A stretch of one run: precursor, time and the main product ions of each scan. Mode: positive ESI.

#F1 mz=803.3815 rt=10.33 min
<peaks>
801.490; 23
799.521; 8
595.387; 9
561.357; 8
495.292; 9
476.264; 7
459.347; 7
414.271; 41
413.264; 100
409.344; 7
362.937; 7
321.099; 10
301.137; 15
297.101; 7
259.142; 8
226.953; 13
215.113; 8
193.079; 7
</peaks>

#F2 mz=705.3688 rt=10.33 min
<peaks>
703.494; 100
703.311; 31
702.475; 29
701.474; 33
687.661; 26
673.451; 33
648.901; 23
578.390; 27
498.890; 27
440.361; 23
430.910; 86
419.283; 26
329.209; 39
230.118; 23
226.950; 90
177.092; 24
158.962; 32
137.131; 26
</peaks>

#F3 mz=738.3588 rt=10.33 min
<peaks>
736.486; 75
735.476; 100
734.464; 19
719.483; 15
705.472; 17
701.479; 34
621.415; 13
619.395; 11
604.402; 16
603.400; 40
602.389; 11
529.317; 11
519.344; 16
498.899; 12
447.206; 14
413.262; 16
261.146; 13
201.087; 12
</peaks>

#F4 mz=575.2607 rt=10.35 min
<peaks>
573.354; 94
573.271; 100
572.403; 60
571.633; 71
570.887; 70
533.863; 73
533.633; 62
526.482; 69
520.572; 60
507.334; 75
495.349; 61
427.409; 65
426.919; 65
375.064; 66
306.890; 90
254.162; 65
225.137; 62
181.126; 82
</peaks>

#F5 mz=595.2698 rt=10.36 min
<peaks>
593.622; 28
593.373; 100
581.389; 27
548.380; 41
547.374; 43
529.399; 31
525.478; 26
525.288; 38
510.254; 27
404.202; 27
335.216; 28
294.101; 27
283.232; 27
261.150; 28
229.162; 31
189.058; 28
157.867; 27
135.079; 34
</peaks>

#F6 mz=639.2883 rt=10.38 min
<peaks>
639.286; 100
636.423; 85
635.460; 63
569.310; 84
531.395; 60
503.380; 68
413.252; 76
409.255; 69
404.267; 83
362.922; 68
320.888; 95
288.924; 59
273.111; 61
226.951; 70
216.923; 61
190.107; 84
137.063; 57
123.111; 60
</peaks>

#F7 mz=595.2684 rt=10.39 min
<peaks>
595.260; 59
593.377; 100
592.420; 54
554.374; 37
552.370; 47
547.380; 49
525.289; 53
519.391; 38
493.328; 68
411.153; 41
377.891; 50
346.798; 41
232.130; 49
201.076; 38
196.983; 38
185.103; 47
183.138; 38
175.120; 37
</peaks>

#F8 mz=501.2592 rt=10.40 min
<peaks>
501.257; 17
499.359; 34
499.301; 18
463.290; 20
463.214; 14
441.802; 19
433.246; 14
414.314; 25
400.292; 13
370.248; 14
362.924; 38
228.963; 17
226.950; 100
210.114; 13
204.072; 14
203.067; 21
158.962; 21
148.010; 63
</peaks>

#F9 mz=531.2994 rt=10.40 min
<peaks>
529.392; 100
529.312; 23
467.313; 17
455.313; 18
383.126; 17
363.187; 17
319.229; 17
289.194; 20
285.195; 17
259.164; 26
237.106; 16
226.952; 25
219.091; 17
197.005; 19
177.085; 18
161.136; 18
159.074; 16
158.966; 19
</peaks>

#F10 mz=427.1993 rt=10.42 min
<peaks>
425.486; 33
425.349; 11
425.304; 13
425.249; 12
425.242; 15
424.775; 11
424.487; 27
385.225; 14
385.185; 12
364.116; 13
329.008; 12
273.215; 15
271.207; 11
226.950; 100
189.011; 12
158.996; 12
158.961; 21
90.977; 12
</peaks>

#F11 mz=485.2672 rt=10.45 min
<peaks>
483.353; 53
483.300; 70
482.816; 42
482.263; 84
452.806; 44
447.254; 100
443.724; 44
425.358; 48
401.865; 53
389.297; 41
329.199; 43
318.025; 41
304.100; 41
299.048; 49
175.017; 61
173.017; 41
147.114; 52
137.059; 49
</peaks>

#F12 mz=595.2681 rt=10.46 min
<peaks>
593.424; 64
593.379; 100
593.303; 68
585.406; 58
576.610; 53
549.543; 52
525.285; 74
461.866; 47
459.316; 47
340.200; 54
298.100; 48
293.200; 49
284.291; 56
247.187; 47
226.948; 47
189.090; 52
161.053; 67
127.110; 71
</peaks>

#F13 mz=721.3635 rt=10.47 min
<peaks>
721.355; 7
719.819; 7
719.480; 100
718.469; 47
717.470; 21
707.481; 8
703.485; 20
588.403; 26
587.404; 78
561.394; 13
477.241; 10
467.310; 19
447.244; 7
405.201; 8
350.187; 8
331.180; 9
329.210; 8
181.080; 8
</peaks>

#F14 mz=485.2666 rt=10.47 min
<peaks>
483.342; 100
482.825; 43
482.794; 31
482.550; 93
482.262; 48
481.543; 45
475.299; 37
451.228; 37
447.247; 49
441.300; 51
426.212; 40
419.228; 31
405.964; 34
384.400; 30
289.082; 32
173.019; 32
161.128; 28
148.049; 28
</peaks>

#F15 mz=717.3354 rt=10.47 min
<peaks>
715.440; 36
714.346; 14
703.492; 22
701.470; 17
699.453; 17
697.461; 15
687.443; 15
603.401; 28
588.408; 13
587.404; 100
561.389; 17
468.310; 17
467.311; 16
449.328; 19
442.859; 14
327.195; 15
291.189; 36
143.109; 27
</peaks>

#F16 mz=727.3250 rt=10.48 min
<peaks>
725.547; 45
725.485; 43
723.503; 100
711.470; 45
686.435; 41
568.388; 39
411.293; 42
409.967; 41
393.256; 43
352.897; 54
341.162; 39
284.291; 41
265.168; 39
255.175; 37
233.115; 46
220.146; 42
158.963; 37
119.084; 40
</peaks>

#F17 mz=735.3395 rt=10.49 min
<peaks>
733.527; 22
733.462; 100
718.472; 10
717.454; 20
659.423; 11
619.388; 29
604.403; 10
603.406; 22
535.333; 15
521.357; 17
520.348; 12
519.341; 37
493.331; 16
425.266; 12
345.197; 11
229.115; 19
201.087; 13
197.055; 11
</peaks>

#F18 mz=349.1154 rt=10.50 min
<peaks>
349.115; 57
347.294; 46
347.263; 66
347.128; 100
331.184; 55
323.105; 71
307.179; 52
293.078; 51
259.109; 55
235.925; 50
219.170; 44
121.062; 65
</peaks>

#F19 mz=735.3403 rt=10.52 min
<peaks>
733.466; 100
731.527; 15
731.438; 17
701.474; 14
620.395; 15
619.395; 22
604.405; 30
603.401; 50
575.372; 16
521.360; 19
520.346; 15
519.342; 41
395.180; 42
345.203; 40
343.189; 17
313.175; 14
197.056; 17
177.087; 16
</peaks>

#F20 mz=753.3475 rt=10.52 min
<peaks>
751.482; 20
750.475; 6
750.421; 5
749.463; 7
713.384; 8
712.382; 43
711.380; 100
710.383; 65
709.379; 94
695.344; 7
694.360; 10
621.411; 10
537.354; 6
522.365; 12
521.360; 36
451.318; 5
282.121; 6
211.110; 5
</peaks>

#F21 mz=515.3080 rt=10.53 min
<peaks>
513.405; 100
513.300; 16
512.826; 14
512.360; 18
485.804; 18
477.333; 14
475.313; 14
460.431; 14
448.980; 15
435.166; 14
379.053; 14
263.184; 16
261.267; 14
261.183; 29
257.141; 14
226.953; 23
161.134; 15
133.095; 14
</peaks>

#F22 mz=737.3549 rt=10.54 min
<peaks>
735.478; 100
734.467; 15
733.477; 21
719.477; 16
717.470; 12
703.480; 13
606.422; 13
605.414; 45
604.398; 14
603.404; 33
522.361; 17
521.355; 43
493.324; 16
430.909; 13
346.207; 13
345.206; 15
261.179; 13
197.057; 20
</peaks>

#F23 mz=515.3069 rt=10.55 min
<peaks>
513.413; 100
499.406; 21
485.306; 21
482.310; 17
455.305; 18
400.909; 21
360.145; 18
348.311; 17
332.933; 18
319.146; 19
317.093; 18
263.190; 17
261.182; 22
240.116; 20
175.072; 19
173.095; 19
147.116; 17
137.122; 19
</peaks>

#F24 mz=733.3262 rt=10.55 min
<peaks>
731.499; 57
731.437; 68
729.479; 37
703.447; 36
701.471; 37
619.398; 42
605.414; 62
603.402; 79
521.359; 100
519.341; 35
517.330; 62
453.336; 38
395.185; 57
345.202; 65
343.184; 41
226.951; 52
197.054; 85
177.093; 38
</peaks>

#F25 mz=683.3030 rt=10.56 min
<peaks>
681.421; 70
679.491; 100
653.135; 58
648.349; 56
626.472; 63
618.395; 63
613.327; 83
593.398; 55
494.562; 58
405.128; 97
386.867; 71
376.291; 64
265.137; 65
239.136; 55
209.114; 60
189.129; 70
151.040; 55
150.107; 57
</peaks>

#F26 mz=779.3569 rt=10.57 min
<peaks>
777.559; 64
777.493; 100
775.500; 33
709.373; 37
647.412; 28
629.406; 33
551.374; 34
548.379; 46
547.368; 72
481.327; 29
453.294; 28
447.247; 31
377.260; 27
362.922; 33
219.096; 29
190.096; 27
175.077; 47
145.101; 28
</peaks>

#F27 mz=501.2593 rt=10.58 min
<peaks>
499.372; 100
463.290; 16
459.219; 18
457.361; 16
457.278; 26
431.280; 18
425.330; 14
362.923; 37
359.197; 15
353.159; 15
275.114; 16
226.947; 81
223.144; 18
184.884; 16
181.049; 16
165.016; 19
158.961; 27
95.044; 15
</peaks>

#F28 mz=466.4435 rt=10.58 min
<peaks>
464.780; 39
464.372; 87
464.310; 43
464.283; 46
463.777; 59
463.357; 64
463.303; 100
434.717; 38
433.297; 73
429.348; 42
389.144; 45
243.938; 53
242.279; 47
215.095; 49
177.052; 38
165.164; 38
155.178; 44
153.052; 44
</peaks>

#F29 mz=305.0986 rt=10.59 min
<peaks>
303.137; 34
303.102; 100
234.098; 47
190.804; 57
81.988; 57
</peaks>

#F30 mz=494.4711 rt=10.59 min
<peaks>
494.472; 42
492.545; 95
491.294; 42
489.829; 49
449.438; 46
428.265; 42
413.261; 100
389.171; 43
347.116; 42
294.002; 55
281.310; 42
242.288; 42
226.948; 46
222.102; 50
196.983; 46
159.969; 44
158.964; 43
112.044; 50
</peaks>

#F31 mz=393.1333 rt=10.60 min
<peaks>
391.270; 38
391.204; 33
390.268; 100
377.372; 30
356.840; 26
313.217; 38
224.123; 24
217.115; 27
203.197; 27
199.072; 25
187.074; 27
167.030; 57
149.131; 39
149.021; 54
137.059; 46
122.102; 27
111.119; 37
91.056; 31
</peaks>

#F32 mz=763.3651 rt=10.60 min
<peaks>
761.580; 49
761.494; 100
760.565; 34
759.763; 30
759.540; 34
747.500; 38
701.480; 37
699.461; 35
631.427; 44
547.371; 67
464.272; 31
463.243; 40
457.266; 31
447.253; 57
428.944; 33
385.187; 44
339.191; 40
240.112; 33
</peaks>

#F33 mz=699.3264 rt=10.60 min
<peaks>
697.453; 45
696.438; 30
695.503; 35
695.432; 44
663.499; 43
634.894; 25
467.360; 26
430.912; 59
427.238; 45
374.209; 28
362.923; 58
226.951; 100
225.087; 26
177.095; 27
158.961; 80
141.132; 27
139.075; 29
137.066; 28
</peaks>

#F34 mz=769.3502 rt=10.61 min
<peaks>
767.488; 100
766.532; 23
765.531; 36
765.460; 26
737.478; 57
725.458; 23
571.373; 42
498.907; 32
497.362; 25
448.264; 23
431.255; 23
430.913; 41
362.919; 41
345.232; 23
343.231; 32
341.203; 27
249.071; 23
226.952; 94
</peaks>

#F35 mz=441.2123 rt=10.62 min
<peaks>
441.209; 50
439.315; 51
439.274; 80
439.232; 59
438.508; 47
438.430; 50
438.235; 81
427.351; 43
411.274; 42
406.215; 45
395.311; 82
371.161; 100
316.232; 40
315.156; 62
308.157; 40
242.923; 46
172.141; 43
137.066; 42
</peaks>

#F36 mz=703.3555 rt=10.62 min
<peaks>
701.470; 100
701.389; 23
700.458; 29
699.450; 38
686.471; 15
685.476; 13
664.493; 14
639.409; 13
530.329; 12
498.901; 12
463.330; 11
430.910; 46
393.213; 11
362.925; 19
273.180; 11
239.179; 11
226.950; 39
158.961; 24
</peaks>

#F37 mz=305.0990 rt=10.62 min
<peaks>
303.244; 68
303.134; 70
303.105; 100
238.961; 83
231.097; 89
207.176; 91
189.123; 65
171.111; 72
149.022; 68
145.127; 68
135.118; 72
130.073; 80
</peaks>

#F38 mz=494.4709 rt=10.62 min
<peaks>
492.547; 54
492.329; 53
492.292; 54
439.922; 38
439.201; 39
437.238; 37
362.937; 41
321.291; 47
293.129; 39
274.800; 38
267.178; 37
254.143; 37
242.285; 96
226.948; 100
184.885; 37
161.083; 44
145.104; 57
133.100; 39
</peaks>

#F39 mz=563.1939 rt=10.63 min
<peaks>
561.395; 100
536.305; 46
535.301; 48
535.277; 45
524.320; 36
493.320; 34
462.230; 37
461.229; 43
447.223; 34
435.252; 64
433.241; 47
433.191; 53
430.916; 39
396.237; 60
362.926; 48
289.256; 45
226.947; 80
158.962; 67
</peaks>

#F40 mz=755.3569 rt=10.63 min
<peaks>
753.492; 48
752.491; 10
751.491; 9
714.391; 10
713.385; 36
712.381; 97
711.378; 100
710.384; 50
709.376; 9
695.349; 13
542.361; 10
461.268; 7
431.208; 7
427.271; 7
413.185; 8
411.171; 7
331.148; 8
226.948; 7
</peaks>

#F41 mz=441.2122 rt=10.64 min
<peaks>
441.211; 18
439.315; 100
439.240; 23
438.297; 15
438.238; 56
422.348; 12
399.236; 10
362.344; 13
357.150; 21
349.300; 11
315.156; 47
315.098; 13
287.147; 12
239.102; 13
226.130; 11
175.015; 10
143.106; 11
135.001; 13
</peaks>

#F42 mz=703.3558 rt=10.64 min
<peaks>
701.477; 100
701.398; 23
700.468; 36
699.455; 39
687.453; 17
685.480; 19
533.340; 13
430.912; 64
428.245; 16
427.247; 20
371.099; 22
359.039; 13
295.088; 13
227.962; 14
226.951; 28
177.137; 12
158.962; 16
74.070; 13
</peaks>

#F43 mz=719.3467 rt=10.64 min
<peaks>
717.472; 100
717.404; 8
715.459; 10
702.468; 9
701.480; 20
689.479; 12
687.460; 15
643.423; 8
604.396; 16
603.399; 13
522.395; 8
521.360; 19
519.344; 8
449.304; 8
407.257; 11
259.127; 10
226.949; 10
189.124; 10
</peaks>

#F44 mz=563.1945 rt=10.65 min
<peaks>
561.392; 100
561.347; 18
561.315; 18
561.247; 27
560.404; 21
536.267; 21
535.304; 37
535.267; 31
507.271; 18
461.239; 24
447.207; 19
433.192; 18
430.918; 23
397.245; 16
396.228; 24
394.224; 16
362.925; 38
226.950; 33
</peaks>

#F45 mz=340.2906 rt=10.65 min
<peaks>
338.353; 79
338.295; 66
338.258; 64
293.051; 62
284.017; 62
271.122; 66
267.169; 60
244.175; 100
161.142; 64
</peaks>

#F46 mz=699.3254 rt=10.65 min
<peaks>
697.448; 39
683.525; 42
558.288; 40
483.259; 35
447.328; 39
445.119; 44
430.909; 100
427.245; 88
372.095; 44
371.098; 73
362.924; 44
355.071; 80
341.016; 47
285.005; 75
266.999; 46
237.220; 36
226.951; 37
158.963; 56
</peaks>

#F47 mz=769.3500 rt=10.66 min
<peaks>
767.484; 100
766.528; 44
766.465; 21
765.513; 32
755.470; 20
634.866; 24
556.371; 21
498.899; 37
493.288; 31
447.240; 21
433.205; 21
432.261; 23
430.912; 42
428.266; 24
425.189; 26
362.925; 43
329.140; 22
226.949; 85
</peaks>

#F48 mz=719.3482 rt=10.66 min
<peaks>
717.468; 100
716.453; 19
715.448; 19
703.481; 8
701.469; 7
699.465; 7
689.478; 11
688.464; 8
687.491; 12
643.426; 10
603.392; 10
520.344; 14
519.343; 21
463.319; 7
329.203; 7
261.145; 13
259.133; 9
229.117; 7
</peaks>

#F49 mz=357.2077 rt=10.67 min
<peaks>
355.277; 52
355.209; 88
343.202; 44
342.307; 52
317.277; 100
316.168; 52
314.176; 56
284.184; 48
273.137; 44
269.094; 52
237.140; 52
231.218; 69
213.049; 47
211.127; 65
188.052; 57
135.109; 48
132.983; 56
119.069; 64
</peaks>

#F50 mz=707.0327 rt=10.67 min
<peaks>
705.500; 74
704.488; 47
703.484; 100
504.926; 31
447.118; 41
446.119; 43
445.120; 29
431.085; 50
429.084; 28
375.095; 29
373.102; 48
372.095; 45
371.102; 52
357.069; 39
356.065; 29
285.009; 45
224.070; 29
187.180; 28
</peaks>

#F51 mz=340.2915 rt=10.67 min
<peaks>
338.196; 100
338.104; 73
303.296; 75
298.973; 81
267.263; 79
257.236; 92
164.016; 73
147.111; 81
143.028; 69
114.094; 98
100.105; 67
</peaks>

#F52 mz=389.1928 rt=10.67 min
<peaks>
387.283; 34
387.191; 100
387.125; 31
372.230; 34
371.212; 38
330.313; 48
321.159; 31
318.174; 34
305.170; 33
280.187; 38
252.876; 32
238.905; 36
232.033; 34
219.065; 45
185.884; 40
179.033; 41
149.021; 79
105.070; 51
</peaks>

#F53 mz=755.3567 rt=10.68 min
<peaks>
753.492; 56
752.491; 13
752.380; 8
751.496; 8
735.501; 7
714.407; 7
713.378; 20
712.379; 55
711.379; 100
710.385; 35
709.386; 6
695.350; 15
537.351; 7
480.282; 7
412.179; 9
361.207; 7
329.178; 7
175.075; 13
</peaks>

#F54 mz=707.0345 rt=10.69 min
<peaks>
705.508; 84
704.491; 43
703.486; 77
448.115; 24
447.117; 47
446.114; 29
431.087; 31
430.917; 29
429.091; 24
374.096; 44
373.098; 58
372.102; 100
371.100; 49
356.068; 31
297.078; 35
267.999; 22
225.059; 32
149.092; 22
</peaks>

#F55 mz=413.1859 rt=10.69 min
<peaks>
411.350; 63
411.311; 53
411.271; 63
410.261; 100
375.378; 55
372.173; 47
371.160; 60
301.136; 47
232.109; 49
231.167; 55
226.948; 52
217.099; 59
215.183; 49
177.024; 83
171.042; 56
153.072; 68
151.077; 69
149.061; 67
</peaks>

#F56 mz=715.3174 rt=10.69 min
<peaks>
713.432; 25
712.152; 27
701.469; 36
699.458; 60
698.442; 26
697.447; 23
615.399; 22
604.408; 22
603.395; 36
519.344; 80
430.909; 34
379.190; 22
327.193; 29
261.145; 36
259.131; 100
257.113; 56
226.948; 43
191.063; 27
</peaks>

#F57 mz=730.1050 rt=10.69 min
<peaks>
728.468; 54
727.533; 16
727.462; 100
695.474; 12
619.388; 13
517.348; 14
467.314; 12
429.087; 13
413.300; 12
395.193; 29
393.171; 12
377.168; 12
363.202; 12
313.137; 17
297.115; 14
175.073; 49
159.115; 14
136.122; 20
</peaks>

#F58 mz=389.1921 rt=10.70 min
<peaks>
387.318; 30
387.283; 32
387.251; 28
387.196; 84
387.087; 39
386.293; 32
371.222; 39
341.167; 33
255.993; 46
254.893; 32
252.876; 41
245.090; 31
207.062; 32
205.048; 55
192.037; 35
151.030; 28
150.027; 72
149.020; 100
</peaks>

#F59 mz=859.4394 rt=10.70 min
<peaks>
857.194; 6
856.528; 4
855.603; 5
707.188; 5
673.458; 4
556.306; 4
442.355; 5
442.300; 26
441.296; 100
439.280; 5
315.164; 6
226.951; 6
</peaks>

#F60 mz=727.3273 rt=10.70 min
<peaks>
725.476; 91
725.145; 73
724.512; 100
724.474; 49
724.145; 92
709.450; 49
705.508; 63
686.423; 51
500.870; 56
441.323; 48
331.225; 49
283.159; 43
277.178; 44
263.239; 45
245.149; 50
205.083; 44
163.077; 47
156.092; 44
</peaks>

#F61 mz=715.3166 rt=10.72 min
<peaks>
713.448; 42
701.466; 31
699.443; 26
687.443; 27
601.380; 28
533.357; 31
520.347; 22
519.341; 100
495.328; 24
430.904; 22
379.186; 30
327.189; 27
259.123; 24
226.942; 34
201.161; 30
191.105; 19
173.097; 21
137.063; 20
</peaks>

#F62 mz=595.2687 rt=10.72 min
<peaks>
593.434; 99
593.372; 79
592.366; 49
574.455; 64
542.358; 60
526.309; 100
525.278; 82
411.293; 84
405.176; 53
401.324; 49
265.092; 68
240.273; 49
229.286; 52
226.950; 50
187.107; 49
173.082; 58
165.101; 53
133.061; 57
</peaks>

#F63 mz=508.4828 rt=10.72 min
<peaks>
506.829; 25
492.551; 23
464.522; 36
442.302; 59
441.297; 100
435.220; 23
371.221; 24
318.793; 26
313.137; 24
306.895; 65
290.133; 25
282.313; 27
260.101; 23
257.146; 22
254.287; 22
237.076; 25
185.133; 36
155.070; 39
</peaks>

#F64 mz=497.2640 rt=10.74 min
<peaks>
495.569; 56
495.341; 14
494.565; 100
455.306; 9
430.913; 7
403.351; 8
378.158; 7
362.918; 9
294.934; 11
253.228; 10
227.956; 11
226.982; 7
226.950; 62
215.111; 7
205.199; 8
175.016; 8
165.126; 7
144.077; 7
</peaks>

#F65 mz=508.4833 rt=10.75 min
<peaks>
505.392; 24
505.308; 24
505.261; 16
450.490; 13
443.306; 13
442.299; 36
441.296; 100
391.787; 13
371.165; 22
310.207; 14
299.008; 15
284.305; 15
265.961; 14
242.288; 14
226.951; 14
210.120; 17
208.884; 15
139.070; 13
</peaks>

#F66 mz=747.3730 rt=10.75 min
<peaks>
711.376; 31
710.382; 36
709.378; 100
693.352; 5
</peaks>

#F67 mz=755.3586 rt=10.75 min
<peaks>
753.497; 44
752.502; 12
751.489; 9
721.482; 8
713.379; 24
712.383; 64
711.378; 100
710.383; 43
709.383; 6
695.344; 8
635.408; 9
601.389; 9
447.242; 7
335.220; 8
311.163; 7
249.156; 7
226.949; 7
149.129; 8
</peaks>

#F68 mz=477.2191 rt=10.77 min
<peaks>
475.363; 45
475.294; 24
475.200; 28
437.308; 22
434.260; 43
433.257; 43
382.200; 23
379.183; 25
375.349; 23
366.962; 26
337.153; 100
301.137; 27
257.290; 24
199.063; 26
185.892; 28
175.156; 29
153.016; 25
133.104; 23
</peaks>

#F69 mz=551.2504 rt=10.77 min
<peaks>
549.418; 57
549.380; 97
548.467; 90
482.286; 59
481.375; 77
481.252; 70
442.325; 60
441.293; 87
413.225; 64
246.109; 67
217.125; 67
201.090; 64
171.064; 61
168.997; 65
158.964; 73
155.067; 58
135.007; 58
130.159; 100
</peaks>

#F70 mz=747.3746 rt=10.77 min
<peaks>
745.497; 6
744.484; 4
743.485; 7
712.378; 10
711.378; 30
710.378; 41
709.378; 100
694.343; 4
693.343; 7
</peaks>

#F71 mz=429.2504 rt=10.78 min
<peaks>
427.284; 7
426.739; 7
426.375; 8
362.190; 8
359.140; 7
277.212; 8
273.226; 6
244.237; 7
227.953; 7
226.950; 100
210.110; 6
207.964; 7
204.188; 7
201.036; 6
195.914; 8
175.107; 11
173.017; 7
158.960; 31
</peaks>

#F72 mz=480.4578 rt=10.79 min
<peaks>
478.312; 13
477.351; 15
477.312; 47
460.285; 8
443.297; 14
442.303; 48
441.383; 8
441.297; 100
441.224; 7
437.308; 9
434.272; 7
433.255; 13
346.193; 9
242.291; 7
177.018; 8
153.013; 12
125.139; 8
107.966; 7
</peaks>

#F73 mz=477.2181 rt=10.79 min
<peaks>
475.362; 83
475.299; 100
475.101; 44
474.342; 44
474.194; 49
431.343; 50
353.342; 48
336.248; 57
208.961; 47
199.203; 44
196.993; 49
195.023; 49
174.013; 49
154.020; 49
153.015; 54
141.125; 46
136.119; 53
101.061; 44
</peaks>

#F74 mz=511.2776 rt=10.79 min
<peaks>
509.582; 52
509.538; 13
509.357; 26
509.234; 12
508.574; 100
508.322; 19
507.315; 12
471.107; 12
469.340; 22
442.293; 23
441.298; 55
441.254; 10
310.971; 8
277.919; 9
257.159; 9
249.146; 9
218.096; 8
139.149; 10
</peaks>

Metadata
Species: Cyanobacteria
Mass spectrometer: maXis
Preparation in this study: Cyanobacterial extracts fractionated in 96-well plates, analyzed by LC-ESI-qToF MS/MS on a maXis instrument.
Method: LC-ESI-qToF MS/MS, maXis
Data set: Cyanobacteria
